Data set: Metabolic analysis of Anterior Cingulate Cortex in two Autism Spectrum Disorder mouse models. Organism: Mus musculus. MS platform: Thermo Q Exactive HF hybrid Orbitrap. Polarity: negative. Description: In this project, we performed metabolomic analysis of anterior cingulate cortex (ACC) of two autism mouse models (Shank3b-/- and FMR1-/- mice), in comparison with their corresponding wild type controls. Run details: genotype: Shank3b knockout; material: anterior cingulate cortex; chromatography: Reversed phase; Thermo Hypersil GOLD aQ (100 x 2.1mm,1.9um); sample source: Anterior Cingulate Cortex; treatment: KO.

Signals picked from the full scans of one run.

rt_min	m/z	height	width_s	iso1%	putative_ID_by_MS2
15.19	160.936	5.5e6	54	-
15.19	142.925	1.8e6	65	-
15.19	118.925	1.3e6	31	-
15.21	159.940	1.3e6	65	-
15.24	343.141	2.3e6	12	25
15.27	295.265	3.5e6	9	20
15.27	243.216	2.2e6	17	16
15.30	383.190	1.5e6	8	34
15.30	333.281	1.2e6	7	28
15.31	283.264	6.2e8	5	20
15.31	582.379	9.9e6	6	34	LPC 18:0, C26H54NO7P [M+CH3COO]-
15.31	389.289	2.2e6	6	24
15.31	365.268	2.1e6	7	18
15.31	345.282	1.7e6	6	21
15.33	790.542	1.9e7	10	49	C45H78NO8P [M-H]-
15.33	388.293	1.2e6	5	-
15.34	283.250	4.1e6	8	-
15.34	283.355	3.4e6	4	-
15.39	624.559	2.6e6	10	41	C36H71NO3 [M+CH3COO]-
15.44	309.281	2.1e7	7	22
15.44	564.538	1.3e6	9	43
15.47	716.526	1.4e6	12	45	PE 34:1, C39H76NO8P [M-H]-
15.48	417.323	5.1e6	5	24
15.51	308.297	1.2e6	5	22
15.70	766.541	1.4e7	8	46
15.82	789.615	6.4e6	10	47	C43H86N2O8P-
15.85	311.296	2.2e6	8	25
15.87	742.542	1.8e6	11	45
15.90	792.577	2.8e7	15	47
15.93	808.574	2.8e6	15	46
15.98	337.312	2.7e6	8	24
15.99	892.610	3.4e6	10	53	PC 40:6, C48H84NO8P [M+CH3COO]-
16.04	685.404	3.4e6	79	52
16.12	625.383	2.9e6	65	53
16.12	547.405	2.8e6	32	-
16.14	639.399	2.4e6	20	48
16.14	413.186	1.6e6	27	26
16.14	427.202	1.4e6	19	30
16.15	818.592	5.6e7	14	49
16.15	607.427	1.0e7	54	47
16.15	834.589	5.6e6	16	49
16.15	673.483	2.3e6	16	43	PA 34:1, C37H71O8P [M-H]-
16.15	804.578	1.2e6	14	52
16.17	335.209	8.4e6	35	19
16.17	774.547	5.5e6	8	53
16.17	762.510	3.6e6	6	51
16.32	868.610	6.2e6	13	51	PC 38:4, C46H84NO8P [M+CH3COO]-
16.38	846.624	1.8e6	25	-	PC 36:1, C44H86NO8P [M+CH3COO]-
16.44	622.543	1.3e6	7	40	C38H72NO5-
16.49	750.547	2.9e6	8	48	C43H78NO7P [M-H]-
16.52	844.610	4.9e6	16	52	PC 36:2, C44H84NO8P [M+CH3COO]-
16.52	917.481	1.6e6	23	82
16.53	834.532	4.0e6	18	53	PS 40:6, C46H78NO10P [M-H]-
16.70	746.516	3.2e6	9	48
